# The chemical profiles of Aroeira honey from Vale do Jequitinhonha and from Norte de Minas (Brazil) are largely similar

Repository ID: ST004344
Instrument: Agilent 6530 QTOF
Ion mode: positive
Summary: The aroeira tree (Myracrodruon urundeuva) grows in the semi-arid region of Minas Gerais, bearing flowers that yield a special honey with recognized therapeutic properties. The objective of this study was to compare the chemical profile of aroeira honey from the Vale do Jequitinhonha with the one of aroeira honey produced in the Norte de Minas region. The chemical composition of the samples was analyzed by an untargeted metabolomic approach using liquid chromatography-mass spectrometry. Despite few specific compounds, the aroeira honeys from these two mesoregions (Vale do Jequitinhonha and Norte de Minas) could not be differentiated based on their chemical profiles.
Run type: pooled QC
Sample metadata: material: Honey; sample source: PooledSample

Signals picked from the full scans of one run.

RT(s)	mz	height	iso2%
635	303.177	2.0e3	-
635	427.152	1.5e3	-
635	194.080	1.4e3	-
635	167.064	1.2e3	-
635	273.185	1.1e3	-
635	201.120	1.1e3	-
635	164.928	1.1e3	-
635	477.202	4.3e3	-
635	281.093	1.8e3	-
635	210.125	1.4e3	-
635	388.130	1.3e3	-
636	217.106	3.8e3	-
636	155.070	2.8e3	-
636	111.044	2.5e3	-
636	315.154	1.8e3	-
636	367.063	1.8e3	-
636	401.158	1.6e3	-
636	103.053	1.3e3	-
636	110.059	1.1e3	-
636	371.165	1.7e3	-
636	369.147	1.3e3	-
636	153.138	1.1e3	-
637	254.080	2.6e3	-
637	293.128	1.5e3	-
637	200.062	1.2e3	-
637	339.134	4.7e3	-
637	165.054	2.6e3	-
637	109.028	2.6e3	-
637	133.100	1.7e3	-
637	151.113	1.5e3	-
637	263.122	1.4e3	-
637	110.070	1.4e3	-
637	210.128	1.3e3	-
637	265.024	1.3e3	-
637	369.061	1.2e3	-
638	251.125	4.8e3	-
638	355.104	3.3e3	-
638	186.043	2.2e3	-
638	177.021	2.0e3	-
638	150.122	1.6e3	-
638	495.183	1.6e3	-
638	356.103	1.4e3	-
638	111.090	1.4e3	-
638	443.248	1.3e3	-
638	446.794	1.0e3	-
638	109.065	3.9e3	-
638	189.049	2.1e3	-
638	363.118	1.9e3	-
638	460.275	1.6e3	-
638	268.115	1.4e3	-
638	280.097	1.4e3	-
638	256.964	1.4e3	-
638	373.184	1.3e3	-
638	147.078	1.3e3	-
638	417.084	1.2e3	-
638	407.057	1.2e3	-
639	235.044	3.6e3	-
639	371.126	2.4e3	-
639	302.995	1.4e3	-
639	407.131	1.2e3	-
639	213.066	1.1e3	-
639	162.112	1.1e3	-
639	517.225	2.8e3	-
639	356.174	2.4e3	-
639	123.115	1.9e3	-
639	327.141	1.7e3	-
639	245.075	1.0e3	-
640	303.145	1.2e3	-
640	116.930	1.2e3	-
640	295.164	1.1e3	-
640	105.033	1.0e3	-
640	345.152	2.6e3	-
641	169.121	1.7e3	-
641	395.160	1.3e3	-
641	122.130	1.2e3	-
641	141.957	1.2e3	-
641	393.191	1.1e3	-
641	455.179	4.1e3	-
641	349.098	3.8e3	-
641	263.088	1.8e3	-
641	145.073	1.5e3	-
641	387.151	1.1e3	-
642	383.122	2.4e3	-
642	401.161	1.4e3	-
642	564.359	1.3e3	-
642	547.200	2.1e3	-
642	255.083	1.6e3	-
642	379.099	1.5e3	-
642	190.048	1.4e3	-
642	118.041	1.2e3	-
642	365.112	1.2e3	-
642	108.055	1.1e3	-
643	207.032	4.6e3	-
643	151.074	3.5e3	-
643	369.148	3.5e3	-
643	265.054	2.5e3	-
643	333.002	2.4e3	-
643	119.048	2.0e3	-
643	324.135	1.5e3	-
643	174.091	1.5e3	-
643	221.092	1.3e3	-
643	255.028	1.2e3	-
643	281.034	3.4e3	-
643	161.059	3.0e3	-
643	220.095	2.6e3	-
643	453.081	1.8e3	-
644	219.061	3.6e3	-
644	347.119	3.4e3	-
644	179.069	2.2e3	-
644	134.071	2.1e3	-
644	135.079	2.0e3	-
644	401.168	1.5e3	-
644	414.266	1.5e3	-
644	103.053	1.2e3	-
644	315.136	3.6e3	-
644	105.069	3.0e3	-
644	335.143	1.2e3	-
644	127.072	1.2e3	-
644	263.116	1.0e3	-
645	351.133	1.2e3	-
645	149.076	1.7e3	-
645	348.084	1.2e3	-
645	214.018	1.1e3	-
645	265.098	1.1e3	-
646	176.070	2.3e3	-
646	373.182	2.0e3	-
646	223.093	1.3e3	-
646	363.131	3.2e3	-
646	158.060	3.1e3	-
646	371.126	2.2e3	-
646	189.063	1.9e3	-
646	128.141	1.3e3	-
646	114.066	1.3e3	-
646	260.022	1.2e3	-
646	346.130	1.1e3	-
646	289.125	1.1e3	-
647	118.064	3.7e3	-
647	285.122	2.8e3	-
647	150.127	1.6e3	-
647	531.200	1.1e3	-
647	331.108	1.1e3	-
647	265.104	1.4e3	-
648	151.110	1.3e3	-
648	247.090	1.3e3	-
648	145.075	2.4e3	-
648	348.121	1.2e3	-
649	150.090	3.5e3	-
649	139.076	2.0e3	-
649	387.160	1.3e3	-
649	260.091	1.1e3	-
649	303.147	1.1e3	-
650	371.165	3.4e3	-
650	149.057	2.4e3	-
650	329.172	2.1e3	-
650	134.096	1.1e3	-
650	139.110	1.0e3	-
650	187.109	1.4e3	-
650	195.137	1.4e3	-
650	225.109	1.1e3	-
651	111.080	3.5e3	-
651	347.202	2.7e3	-
651	271.115	2.5e3	-
651	177.127	2.5e3	-
651	163.111	2.4e3	-
651	309.125	1.5e3	-
651	109.070	1.5e3	-
651	400.217	1.4e3	-
651	122.126	1.3e3	-
651	181.120	1.1e3	-
651	307.084	2.7e3	-
651	135.115	2.4e3	-
651	261.123	2.1e3	-
651	277.100	1.7e3	-
651	210.126	1.3e3	-
651	308.089	1.3e3	-
651	352.096	1.1e3	-
652	349.183	1.1e3	-
653	365.111	2.7e3	-
653	155.106	1.1e3	-
653	159.082	1.4e3	-
653	477.821	1.3e3	-
654	439.186	2.9e3	-
654	352.210	2.8e3	-
654	265.103	1.9e3	-
654	325.212	1.5e3	-
654	355.171	3.3e3	-
654	175.005	2.7e3	-
654	195.100	2.4e3	-
654	253.102	1.9e3	-
654	200.057	1.2e3	-
654	244.124	1.2e3	-
654	137.963	1.1e3	-
655	381.144	4.3e3	-
655	217.107	1.6e3	-
655	241.103	1.5e3	-
655	483.179	1.4e3	-
655	334.151	1.3e3	-
655	363.170	1.1e3	-
655	273.102	1.1e3	-
655	399.143	1.0e3	-
655	105.033	1.0e3	-
655	217.046	1.6e3	-
655	167.105	1.6e3	-
655	441.801	1.5e3	-
655	409.088	1.5e3	-
655	201.122	1.5e3	-
655	120.083	1.4e3	-
655	504.300	1.3e3	-
655	245.077	1.3e3	-
655	352.100	1.2e3	-
656	109.074	2.2e3	-
656	357.185	1.1e3	-
656	351.136	1.0e3	-
656	372.218	2.0e3	-
656	251.057	1.3e3	-
656	348.084	1.1e3	-
657	369.153	2.8e3	-
657	193.049	1.6e3	-
657	112.991	1.3e3	-
657	363.163	1.2e3	-
657	401.176	1.2e3	-
657	330.175	1.1e3	-
657	361.145	1.1e3	-
657	167.033	1.0e3	-
657	613.341	4.8e3	-
657	327.142	2.6e3	-
657	369.150	2.2e3	-
657	318.162	1.9e3	-
657	373.181	1.6e3	-
657	239.127	1.4e3	-
657	131.084	1.4e3	-
657	268.063	1.3e3	-
657	282.113	1.3e3	-
657	177.090	1.1e3	-
658	238.122	4.0e3	-
658	315.156	2.2e3	-
658	285.126	1.8e3	-
658	382.147	1.3e3	-
658	233.120	1.3e3	-
658	407.129	1.3e3	-
658	283.115	1.2e3	-
658	227.107	1.2e3	-
658	325.101	3.4e3	-
658	427.099	3.3e3	-
658	376.083	1.9e3	-
658	245.109	1.8e3	-
658	335.136	1.6e3	-
658	203.105	1.6e3	-
658	441.798	1.4e3	-
658	205.082	1.4e3	-
658	360.112	1.4e3	-
658	326.148	1.3e3	-
658	344.133	1.3e3	-
658	360.177	1.3e3	-
658	365.148	1.1e3	-
658	325.156	1.1e3	-
658	163.072	1.1e3	-
659	445.795	2.9e3	-
659	345.147	1.7e3	-
659	256.108	1.6e3	-
659	369.064	1.4e3	-
659	205.086	1.3e3	-
659	311.140	1.3e3	-
659	275.118	1.3e3	-
659	279.116	1.2e3	-
659	197.118	1.1e3	-
660	187.085	1.8e3	-
660	234.148	1.5e3	-
660	453.340	1.3e3	-
660	350.103	1.2e3	-
660	107.047	1.1e3	-
660	321.129	4.2e3	-
660	329.170	2.6e3	-
660	128.951	1.8e3	-
660	475.324	1.5e3	-
660	280.154	1.1e3	-
661	391.284	1.6e3	-
661	369.058	1.2e3	-
661	257.098	1.1e3	-
661	441.297	1.1e3	-
661	188.071	1.0e3	-
661	189.128	1.8e3	-
661	170.994	1.6e3	-
661	265.021	1.5e3	-
662	355.172	3.9e3	-
662	207.137	1.3e3	-
662	281.135	1.2e3	-
662	347.083	4.6e3	-
662	139.110	2.9e3	-
662	225.150	1.1e3	-
663	323.138	4.2e3	-
663	147.080	2.3e3	-
663	185.071	1.2e3	-
663	299.112	1.1e3	-
663	227.116	3.8e3	-
663	344.148	3.0e3	-
663	119.084	1.8e3	-
663	249.043	1.3e3	-
663	299.107	1.1e3	-
663	167.032	1.1e3	-
664	261.131	1.4e3	-
664	273.220	1.1e3	-
664	162.112	1.0e3	-
664	129.068	1.8e3	-
664	503.189	1.6e3	-
664	308.087	1.2e3	-
664	307.107	1.2e3	-
664	162.056	1.1e3	-
665	247.089	2.1e3	-
665	363.109	1.2e3	-
665	228.066	2.0e3	-
665	161.058	1.8e3	-
665	127.038	1.5e3	-
665	309.129	1.5e3	-
665	150.111	1.3e3	-
665	403.131	1.1e3	-
666	335.100	3.4e3	-
666	351.135	1.9e3	-
666	348.122	1.7e3	-
666	388.162	1.2e3	-
666	163.114	1.2e3	-
666	346.161	1.1e3	-
666	365.110	3.1e3	-
666	387.094	2.7e3	-
666	201.079	1.9e3	-
666	203.078	1.9e3	-
666	401.114	1.7e3	-
666	263.124	1.4e3	-
666	287.053	1.3e3	-
666	217.104	1.1e3	-
667	345.153	3.8e3	-
667	121.063	3.7e3	-
667	141.958	1.4e3	-
667	441.798	1.3e3	-
667	281.066	1.3e3	-
667	138.099	1.3e3	-
667	407.129	1.3e3	-
667	391.130	1.3e3	-
667	285.129	2.2e3	-
667	247.084	2.1e3	-
667	327.140	1.9e3	-
667	221.087	1.6e3	-
667	245.137	1.1e3	-
668	279.157	1.4e3	-
668	186.117	1.4e3	-
668	231.110	1.3e3	-
668	122.128	1.3e3	-
668	335.140	1.2e3	-
668	261.127	1.8e3	-
668	337.166	1.1e3	-
668	111.011	1.1e3	-
669	217.050	1.8e3	-
669	401.177	1.4e3	-
669	148.037	1.2e3	-
669	158.058	1.1e3	-
669	289.127	1.1e3	-
669	133.049	1.0e3	-
669	340.179	3.0e3	-
669	133.100	2.5e3	-
669	100.931	1.8e3	-
669	278.135	1.2e3	-
669	141.089	1.1e3	-
670	657.366	3.3e3	-
670	137.095	2.7e3	-
670	444.242	2.2e3	-
670	120.043	1.9e3	-
670	517.225	1.4e3	-
670	553.282	4.9e3	-
670	169.121	1.4e3	-
670	313.166	1.3e3	-
670	265.099	1.1e3	-
671	151.111	3.4e3	-
671	105.069	2.9e3	-
671	315.158	2.4e3	-
671	294.131	1.9e3	-
671	415.126	1.5e3	-
671	317.119	1.4e3	-
671	352.097	1.2e3	-
671	261.041	1.2e3	-
671	405.174	1.1e3	-
671	105.031	1.1e3	-
671	362.217	3.2e3	-
671	123.115	3.0e3	-
671	459.164	2.0e3	-
671	331.175	1.8e3	-
671	303.144	1.5e3	-
671	271.151	1.2e3	-
672	483.175	2.9e3	-
672	248.090	2.7e3	-
672	305.064	1.7e3	-
672	261.130	1.6e3	-
672	350.101	1.5e3	-
672	182.189	1.5e3	-
672	114.091	1.5e3	-
672	311.140	1.5e3	-
672	308.088	1.3e3	-
672	445.174	1.3e3	-
672	265.025	1.3e3	-
672	240.943	2.1e3	-
672	165.128	1.9e3	-
